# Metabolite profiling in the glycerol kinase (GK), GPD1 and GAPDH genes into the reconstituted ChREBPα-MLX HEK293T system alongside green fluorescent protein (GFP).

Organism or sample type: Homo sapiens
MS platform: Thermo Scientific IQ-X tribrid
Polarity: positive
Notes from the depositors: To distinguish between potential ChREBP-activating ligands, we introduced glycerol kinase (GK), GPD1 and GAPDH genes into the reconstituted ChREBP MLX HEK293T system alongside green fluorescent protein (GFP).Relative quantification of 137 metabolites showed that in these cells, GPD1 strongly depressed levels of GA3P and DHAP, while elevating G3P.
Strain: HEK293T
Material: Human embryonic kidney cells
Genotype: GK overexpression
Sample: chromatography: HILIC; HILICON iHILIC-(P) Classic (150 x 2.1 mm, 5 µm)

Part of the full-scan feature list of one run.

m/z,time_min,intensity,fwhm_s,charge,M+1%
420.199,5.94,5.1e5,26,1,19
257.125,5.94,1.8e5,9,-,-
106.050,5.94,1.4e5,9,-,-
352.093,5.94,1.2e5,11,-,-
273.049,5.94,9.8e4,6,-,-
212.107,5.94,9.0e4,18,-,-
212.105,5.94,8.2e4,14,-,-
324.167,5.94,7.3e4,11,-,-
118.081,5.97,5.7e5,8,-,-
276.119,5.97,4.8e5,8,-,-
72.083,5.97,3.4e5,8,-,-
118.093,5.97,3.2e5,9,-,-
277.086,5.97,3.0e5,8,-,-
235.093,5.97,2.7e5,8,-,-
199.072,5.97,2.3e5,8,-,-
272.090,5.97,1.7e5,8,-,-
84.081,5.97,1.5e5,11,-,-
294.119,5.97,1.3e5,6,-,-
301.151,5.97,1.1e5,11,-,-
80.050,5.97,9.0e4,14,-,-
356.219,5.97,7.3e4,8,-,-
340.162,5.97,6.9e4,8,-,-
357.178,5.97,6.7e4,8,-,-
230.922,5.97,5.8e4,6,-,-
278.106,5.97,5.2e4,6,-,-
122.027,5.97,5.0e4,23,-,-
602.339,5.97,4.3e4,11,-,-
156.066,5.97,3.5e4,17,-,-
163.054,5.99,4.3e5,8,-,-
175.072,5.99,3.4e5,6,-,-
190.108,5.99,3.1e5,12,-,-
158.045,5.99,2.2e5,6,-,-
196.064,5.99,1.5e5,6,-,-
73.078,5.99,9.7e4,8,-,-
318.167,5.99,5.9e4,6,-,-
193.119,5.99,5.8e4,6,-,-
162.113,5.99,5.8e4,8,-,-
288.067,5.99,5.4e4,8,-,-
96.081,5.99,5.1e4,6,-,-
177.087,5.99,5.0e4,8,-,-
256.118,5.99,4.1e4,11,-,-
394.183,6.02,4.4e5,13,-,-
72.083,6.02,4.2e5,8,-,-
160.133,6.02,1.1e5,8,-,-
279.101,6.02,8.3e4,6,-,-
160.035,6.07,3.1e5,10,-,-
601.335,6.07,3.1e5,13,-,-
173.092,6.07,2.1e5,20,-,-
71.062,6.07,2.1e5,16,-,-
261.145,6.07,1.9e5,25,-,-
138.053,6.09,4.4e5,12,-,-
182.048,6.09,1.9e5,10,-,-
171.138,6.12,4.6e5,10,-,-
238.075,6.12,4.3e5,10,-,-
146.980,6.14,5.6e5,52,-,-
154.027,6.14,5.0e5,10,-,-
136.062,6.14,4.7e5,51,-,-
219.019,6.14,3.5e5,7,-,-
266.055,6.16,3.7e5,13,-,-
250.051,6.19,6.4e5,16,-,-
194.118,6.19,3.2e5,15,-,-
128.071,6.21,4.7e5,52,-,-
477.166,6.21,2.8e5,6,-,-
218.139,6.21,1.2e5,7,-,-
208.048,6.23,2.8e5,7,-,-
214.091,6.23,2.5e5,10,-,-
362.102,6.23,2.3e5,6,-,-
298.097,6.23,1.4e5,6,-,-
218.114,6.26,4.2e5,7,-,-
304.133,6.26,4.1e5,6,-,-
146.093,6.26,3.8e5,7,-,-
143.082,6.26,3.0e5,10,-,-
247.129,6.26,2.2e5,9,-,-
125.071,6.26,1.6e5,9,-,-
172.133,6.26,1.0e5,9,-,-
109.076,6.26,6.4e4,7,-,-
203.139,6.28,6.0e5,10,1,11
203.053,6.28,5.9e5,6,-,-
146.081,6.28,5.7e5,9,-,-
97.028,6.28,4.9e5,7,-,-
206.103,6.28,4.1e5,6,-,-
144.102,6.28,3.6e5,10,-,-
99.044,6.28,3.4e5,6,-,-
204.087,6.28,3.0e5,7,-,-
168.066,6.28,2.3e5,7,-,-
159.051,6.28,1.8e5,6,-,-
186.076,6.28,1.7e5,6,-,-
162.076,6.28,1.5e5,9,-,-
109.029,6.28,7.3e4,6,-,-
152.038,6.28,7.2e4,6,-,-
386.147,6.28,6.9e4,6,-,-
101.023,6.28,5.7e4,7,-,-
115.039,6.28,5.4e4,6,-,-
95.060,6.28,5.2e4,15,-,-
143.064,6.28,4.7e4,12,-,-
207.098,6.28,4.6e4,6,-,-
222.043,6.28,4.5e4,6,-,-
193.071,6.28,4.2e4,6,-,-
202.144,6.28,4.2e4,7,-,-
80.050,6.28,3.5e4,6,-,-
188.074,6.31,1.9e5,9,-,-
248.125,6.31,8.7e4,9,-,-
100.076,6.31,7.6e4,14,-,-
302.071,6.31,6.1e4,6,-,-
163.043,6.31,5.5e4,6,-,-
275.124,6.31,5.4e4,9,-,-
125.000,6.31,4.4e4,11,-,-
242.103,6.31,4.2e4,4,-,-
148.043,6.31,3.8e4,14,-,-
152.071,6.33,4.7e5,9,1,8
259.075,6.33,1.5e5,9,-,-
134.081,6.33,5.6e4,14,-,-
315.014,6.36,5.5e4,6,-,-
122.027,6.36,4.7e4,8,-,-
364.118,6.36,4.3e4,6,-,-
124.040,6.36,3.6e4,12,-,-
219.098,6.36,3.6e4,8,-,-
230.114,6.38,1.7e5,8,-,-
115.050,6.38,9.2e4,6,-,-
158.093,6.38,5.0e4,8,-,-
304.151,6.38,4.3e4,6,-,-
264.090,6.38,3.7e4,9,-,-
417.272,6.38,3.5e4,6,-,-
102.128,6.41,5.0e5,15,-,-
338.051,6.41,4.6e5,21,-,-
340.048,6.41,3.7e5,21,-,-
172.097,6.41,2.3e5,15,1,9
336.054,6.41,2.0e5,20,-,-
260.113,6.41,1.8e5,6,-,-
342.045,6.41,1.6e5,20,-,-
306.078,6.41,1.0e5,15,-,-
293.081,6.41,7.7e4,11,-,-
153.066,6.41,7.5e4,9,-,-
123.964,6.41,6.7e4,39,-,-
185.165,6.41,5.0e4,9,-,-
261.091,6.41,5.0e4,8,-,-
445.056,6.41,5.0e4,9,-,-
181.097,6.41,4.8e4,8,-,-
344.042,6.41,4.8e4,11,-,-
326.124,6.41,4.5e4,6,-,-
123.079,6.41,4.1e4,12,-,-
151.097,6.41,3.8e4,12,-,-
229.155,6.44,4.2e5,11,-,-
244.130,6.44,1.8e5,11,-,-
157.025,6.44,1.2e5,6,-,-
786.166,6.46,3.3e5,8,-,-
121.966,6.49,1.5e5,41,-,-
155.011,6.49,1.0e5,6,-,-
719.059,6.51,5.5e5,14,-,-
247.075,6.51,5.5e5,10,-,-
244.095,6.51,4.9e5,6,-,-
497.061,6.51,4.6e5,6,-,-
499.058,6.51,4.5e5,6,-,-
552.061,6.51,4.0e5,6,-,-
203.103,6.51,3.6e5,9,-,-
446.055,6.51,3.5e5,12,-,-
501.055,6.51,3.4e5,6,-,-
204.087,6.51,3.3e5,7,-,-
162.100,6.51,3.2e5,10,-,-
707.077,6.51,3.2e5,12,-,-
285.048,6.51,3.0e5,14,-,-
605.064,6.51,2.9e5,6,-,-
607.061,6.51,2.8e5,6,-,-
290.118,6.51,2.7e5,8,-,-
444.058,6.51,2.6e5,14,-,-
287.045,6.51,2.6e5,12,-,-
181.038,6.51,2.5e5,15,-,-
554.059,6.51,2.5e5,11,-,-
283.050,6.51,2.4e5,11,-,-
182.191,6.51,2.2e5,14,-,-
660.065,6.51,2.1e5,6,-,-
658.068,6.51,2.0e5,6,-,-
721.056,6.51,1.9e5,12,-,-
448.052,6.51,1.8e5,12,-,-
656.071,6.51,1.8e5,6,-,-
222.098,6.51,1.8e5,6,-,-
873.076,6.51,1.7e5,11,-,-
391.055,6.51,1.6e5,20,-,-
875.073,6.51,1.5e5,18,-,-
148.061,6.51,1.3e5,15,-,-
84.044,6.51,1.3e5,10,-,-
186.076,6.51,1.1e5,5,-,-
603.068,6.51,1.1e5,6,-,-
442.061,6.51,9.8e4,18,-,-
116.144,6.51,8.9e4,7,-,-
664.059,6.51,8.0e4,5,-,-
111.044,6.54,6.4e5,9,-,-
173.021,6.54,6.3e5,4,-,-
85.029,6.54,4.6e5,6,-,-
265.086,6.54,4.4e5,6,-,-
410.178,6.54,3.8e5,6,-,-
220.037,6.54,3.4e5,6,-,-
144.066,6.54,2.7e5,27,-,-
126.092,6.54,2.2e5,7,-,-
295.096,6.54,2.0e5,7,-,-
270.120,6.54,2.0e5,6,-,-
161.570,6.54,1.8e5,9,-,-
162.658,6.54,1.8e5,9,-,-
662.062,6.54,1.6e5,6,-,-
451.204,6.54,1.6e5,4,-,-
103.956,6.54,1.3e5,10,-,-
259.129,6.54,1.3e5,6,-,-
239.139,6.54,9.7e4,23,-,-
135.068,6.54,9.2e4,7,-,-
181.061,6.54,9.0e4,18,-,-
199.108,6.54,8.6e4,9,-,-
254.070,6.56,6.6e5,7,-,-
204.098,6.56,5.7e5,4,-,-
230.114,6.56,4.3e5,6,-,-
301.053,6.56,3.8e5,4,-,-
183.078,6.56,3.3e5,9,-,-
176.092,6.56,2.8e5,4,-,-
186.088,6.56,2.8e5,4,-,-
233.114,6.56,2.7e5,9,-,-
190.083,6.56,2.6e5,4,-,-
267.047,6.56,2.4e5,9,-,-
290.135,6.56,2.2e5,7,-,-
95.049,6.56,2.1e5,7,-,-
117.066,6.56,1.4e5,9,-,-
187.072,6.56,1.4e5,6,-,-
84.081,6.56,1.4e5,9,-,-
291.120,6.56,1.4e5,7,-,-
234.109,6.56,1.4e5,7,-,-
122.027,6.56,1.2e5,9,-,-
227.080,6.56,1.2e5,6,-,-
287.135,6.56,1.2e5,7,-,-
187.127,6.56,1.0e5,18,-,-
217.119,6.56,8.3e4,9,-,-
126.055,6.56,7.4e4,25,-,-
96.044,6.56,5.5e4,27,-,-
161.092,6.59,4.7e5,10,-,-
279.119,6.59,4.6e5,7,-,-
259.093,6.59,2.9e5,4,-,-
228.038,6.59,2.2e5,7,-,-
250.051,6.61,4.3e5,6,-,-
219.098,6.61,4.1e5,7,-,-
411.108,6.61,2.9e5,6,-,-
276.101,6.61,2.0e5,6,-,-
219.134,6.61,1.3e5,7,-,-
403.231,6.61,9.7e4,10,-,-
134.081,6.63,5.9e5,10,-,-
224.113,6.63,3.9e5,6,-,-
275.070,6.63,3.2e5,6,-,-
293.081,6.63,1.5e5,6,-,-
291.101,6.63,9.4e4,6,-,-
246.097,6.63,8.2e4,9,-,-
472.241,6.63,6.5e4,9,-,-
234.098,6.66,1.9e5,4,-,-
330.059,6.66,1.4e5,6,-,-
487.177,6.66,1.1e5,6,-,-
284.073,6.66,5.2e4,6,-,-
146.585,6.66,4.9e4,6,-,-
196.074,6.68,2.6e5,7,-,-
101.060,6.68,1.3e5,9,-,-
207.627,6.68,1.2e5,11,-,-
101.017,6.68,1.2e5,6,-,-
161.131,6.68,1.1e5,7,-,-
170.082,6.68,4.3e4,14,-,-
203.139,6.68,4.0e4,11,-,-
123.040,6.68,3.6e4,14,-,-
332.096,6.71,6.2e5,7,-,-
211.144,6.71,3.8e5,9,-,-
147.115,6.71,3.2e5,9,-,-
264.101,6.71,2.7e5,14,-,-
447.173,6.71,1.8e5,7,-,-
87.279,6.71,1.6e5,7,-,-
116.075,6.71,1.4e5,18,-,-
87.280,6.71,1.3e5,7,-,-
145.097,6.71,1.1e5,10,-,-
298.115,6.71,1.0e5,9,-,-
165.058,6.71,9.0e4,8,-,-
281.063,6.71,7.9e4,6,-,-
375.225,6.71,7.2e4,15,-,-
387.074,6.71,7.2e4,8,-,-
253.086,6.71,7.2e4,9,-,-
167.090,6.71,6.3e4,11,-,-
283.042,6.73,2.4e5,6,-,-
281.026,6.73,2.2e5,6,-,-
233.150,6.73,1.8e5,8,-,-
255.108,6.73,1.1e5,6,-,-
323.064,6.73,1.0e5,6,-,-
320.146,6.73,9.2e4,6,-,-
272.134,6.73,8.1e4,6,-,-
360.063,6.73,7.2e4,6,-,-
169.097,6.73,6.9e4,15,-,-
178.107,6.73,5.7e4,9,-,-
293.064,6.76,6.6e5,9,-,-
371.114,6.76,6.4e5,8,1,15
277.090,6.76,2.1e5,6,-,-
242.054,6.76,1.2e5,6,-,-
260.150,6.76,1.1e5,11,-,-
116.076,6.76,7.9e4,17,-,-
101.071,6.76,7.5e4,18,-,-
166.073,6.76,6.5e4,32,-,-
207.077,6.76,6.3e4,6,-,-
174.059,6.76,5.6e4,6,-,-
200.184,6.76,5.0e4,20,-,-
186.076,6.76,4.2e4,15,-,-
194.048,6.76,4.1e4,12,-,-
397.257,6.78,4.3e5,9,1,18
131.045,6.78,3.6e5,6,-,-
357.214,6.78,3.5e5,9,1,27
130.086,6.78,3.0e5,8,-,-
143.082,6.78,2.9e5,9,-,-
163.072,6.78,2.0e5,8,-,-
129.102,6.78,1.9e5,8,-,-
188.176,6.78,1.9e5,12,-,-
208.170,6.78,1.8e5,28,-,-
113.107,6.78,1.5e5,12,-,-
294.112,6.78,1.4e5,6,-,-
84.081,6.78,1.2e5,11,-,-
167.082,6.78,1.0e5,15,-,-
267.101,6.78,8.8e4,8,-,-
429.156,6.78,8.6e4,6,-,-
407.178,6.78,8.4e4,6,-,-
157.097,6.78,8.3e4,9,-,-
145.061,6.78,8.0e4,8,-,-
195.123,6.78,7.8e4,29,-,-
365.175,6.78,7.5e4,8,-,-
82.065,6.78,7.4e4,6,-,-
306.264,6.78,7.2e4,21,-,-
186.124,6.78,7.1e4,11,-,-
357.141,6.78,5.3e4,6,-,-
241.155,6.78,5.3e4,11,-,-
123.079,6.78,5.2e4,25,-,-
261.109,6.78,5.1e4,6,-,-
165.114,6.78,4.8e4,14,-,-
142.086,6.78,4.7e4,9,-,-
306.112,6.78,4.7e4,11,-,-
322.188,6.78,4.6e4,8,-,-
290.241,6.78,4.6e4,14,-,-
299.101,6.78,3.8e4,14,-,-
400.245,6.78,3.7e4,9,-,-
80.050,6.78,3.7e4,12,-,-
232.155,6.78,3.5e4,18,-,-
332.076,6.81,3.8e5,8,-,-
112.076,6.81,3.7e5,9,-,-
197.090,6.81,2.3e5,6,-,-
74.097,6.81,1.8e5,20,-,-
158.154,6.81,1.3e5,18,-,-
269.081,6.81,1.3e5,9,-,-
360.141,6.81,1.3e5,14,-,-
150.055,6.81,1.2e5,14,-,-
95.061,6.81,1.2e5,14,-,-
115.123,6.81,7.7e4,17,-,-
112.087,6.81,7.1e4,15,-,-
176.104,6.81,5.6e4,6,-,-
166.098,6.81,5.2e4,15,-,-
269.108,6.81,4.7e4,20,-,-
106.050,6.81,4.4e4,12,-,-
272.126,6.81,4.3e4,11,-,-
440.207,6.81,4.2e4,11,-,-
385.220,6.84,4.0e5,8,1,17
322.036,6.84,3.9e5,6,-,-
306.062,6.84,3.3e5,8,-,-
190.108,6.84,3.3e5,11,-,-
290.135,6.84,3.3e5,8,-,-
293.081,6.84,3.1e5,8,-,-
266.056,6.84,2.7e5,9,-,-
132.077,6.84,2.4e5,8,-,-
235.075,6.84,2.3e5,8,-,-
371.241,6.84,1.7e5,9,-,-
288.204,6.84,1.7e5,9,-,-
134.027,6.84,1.7e5,6,-,-
306.077,6.84,1.5e5,15,-,-
250.082,6.84,1.4e5,14,-,-
236.059,6.84,1.3e5,8,-,-
304.133,6.84,1.3e5,9,-,-
260.197,6.84,1.2e5,8,-,-
247.167,6.84,1.1e5,27,-,-
221.114,6.84,1.1e5,6,-,-
228.087,6.84,1.0e5,29,-,-
194.154,6.84,1.0e5,14,-,-
228.089,6.84,9.6e4,9,-,-
316.187,6.84,9.5e4,11,-,-
290.172,6.84,8.7e4,6,-,-
283.096,6.84,8.6e4,8,-,-
207.124,6.84,8.3e4,17,-,-
220.647,6.84,7.9e4,9,-,-
202.180,6.84,7.6e4,21,-,-
388.055,6.84,7.6e4,9,-,-
172.153,6.84,7.6e4,23,-,-
332.146,6.84,6.6e4,9,-,-
111.055,6.84,6.5e4,15,-,-
300.203,6.84,5.9e4,8,-,-
226.144,6.84,5.3e4,11,-,-
300.069,6.84,5.2e4,9,-,-
113.071,6.84,5.0e4,21,-,-
302.136,6.84,4.9e4,9,-,-
421.174,6.84,4.4e4,9,-,-
245.150,6.84,3.6e4,11,-,-
185.092,6.84,3.6e4,15,-,-
160.097,6.84,3.6e4,9,-,-
365.208,6.84,3.5e4,11,-,-
201.124,6.84,3.5e4,12,-,-
184.074,6.86,6.6e5,8,-,-
231.098,6.86,5.7e5,11,1,9
294.119,6.86,5.5e5,6,-,-
208.064,6.86,5.5e5,8,1,18
180.087,6.86,4.9e5,12,1,6
